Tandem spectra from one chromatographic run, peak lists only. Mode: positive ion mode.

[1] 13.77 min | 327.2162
115.959	13
192.863	12
202.856	9
212.869	7
215.880	30
217.875	19
218.874	7
220.859	14
230.868	13
232.854	8
233.891	32
235.890	8
243.874	10
256.884	7
261.880	7
264.878	7
325.200	22
327.216	100

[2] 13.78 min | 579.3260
130.156	9
132.100	12
186.878	9
277.130	10
287.143	11
301.118	10
313.104	9
315.165	11
327.211	17
328.216	9
343.208	13
348.863	11
411.177	11
415.221	10
445.049	15
517.916	10
531.390	9
579.326	100

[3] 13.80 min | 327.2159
116.966	15
177.086	8
192.869	12
212.870	8
215.879	15
219.874	8
220.859	16
230.865	7
232.848	12
233.894	11
235.885	22
238.868	12
243.875	17
245.865	8
246.882	8
261.885	10
325.201	12
327.216	100

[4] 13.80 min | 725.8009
116.968	7
186.118	10
216.142	6
247.813	5
373.220	6
389.247	6
408.236	5
409.253	8
467.793	6
496.309	8
563.363	7
671.234	5
679.430	6
685.405	21
685.559	8
686.400	7
704.988	7
725.802	100

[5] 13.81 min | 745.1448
157.093	15
175.127	18
206.129	13
289.134	13
371.234	15
371.731	14
381.239	13
408.238	14
409.244	16
409.758	25
455.130	13
496.301	14
505.325	16
554.355	16
632.421	14
726.809	16
737.555	14
745.149	100

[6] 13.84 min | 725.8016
186.117	7
313.190	7
351.200	7
352.897	7
373.214	8
429.264	8
437.258	8
438.267	7
496.314	7
525.317	7
530.180	8
545.340	7
591.488	7
612.890	11
685.410	29
686.408	18
723.457	7
725.807	100

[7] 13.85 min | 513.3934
90.994	7
155.062	8
171.029	7
176.031	6
184.069	6
197.029	7
228.227	7
247.084	7
272.968	6
294.977	7
309.367	7
328.220	6
343.209	9
345.228	6
371.201	7
468.247	6
473.094	7
513.393	100

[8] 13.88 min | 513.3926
90.975	9
95.084	11
109.100	12
140.977	7
183.008	7
228.218	11
256.262	11
283.252	11
299.173	7
301.209	8
322.724	8
328.214	8
330.219	7
338.159	8
343.207	10
379.170	7
511.370	7
513.393	100

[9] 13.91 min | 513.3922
140.062	10
163.012	5
217.072	6
256.052	5
256.253	12
265.126	5
283.254	5
287.109	6
316.778	5
327.220	5
328.223	5
329.085	5
343.206	6
375.189	5
399.106	5
444.766	5
446.041	5
513.390	100

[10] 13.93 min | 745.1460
117.104	4
187.120	4
351.709	4
380.232	6
409.220	4
409.752	4
438.769	6
467.784	9
496.316	5
496.806	4
554.350	6
554.850	5
583.854	6
612.378	5
679.431	4
737.469	4
738.473	4
745.147	100

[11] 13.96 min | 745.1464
186.116	10
233.164	4
337.989	4
373.212	5
380.222	5
380.730	8
389.234	5
400.243	5
409.253	6
409.746	8
437.167	4
447.270	6
467.790	7
496.305	5
505.315	4
563.353	4
737.471	6
745.147	100

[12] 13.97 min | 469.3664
124.037	6
144.039	5
146.904	5
152.115	5
175.005	5
193.122	6
195.058	4
195.105	5
231.097	5
233.047	6
255.071	5
285.834	5
285.908	5
325.198	5
371.356	5
466.513	10
467.518	10
469.367	100

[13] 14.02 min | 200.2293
93.046	10
95.942	11
96.935	16
108.959	12
110.067	10
114.127	15
114.944	13
115.129	10
116.138	32
141.926	15
148.973	17
155.969	16
156.183	10
159.943	10
184.105	14
186.120	10
198.127	10
200.229	100

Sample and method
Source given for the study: environmental samples
Instrument: maXis
Preparation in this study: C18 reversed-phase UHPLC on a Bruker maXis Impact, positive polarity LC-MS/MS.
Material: bacterial isolate
Setting: cave
Study: Cave Bacteria Metabolic Profiling
Tags: Cave Bacteria
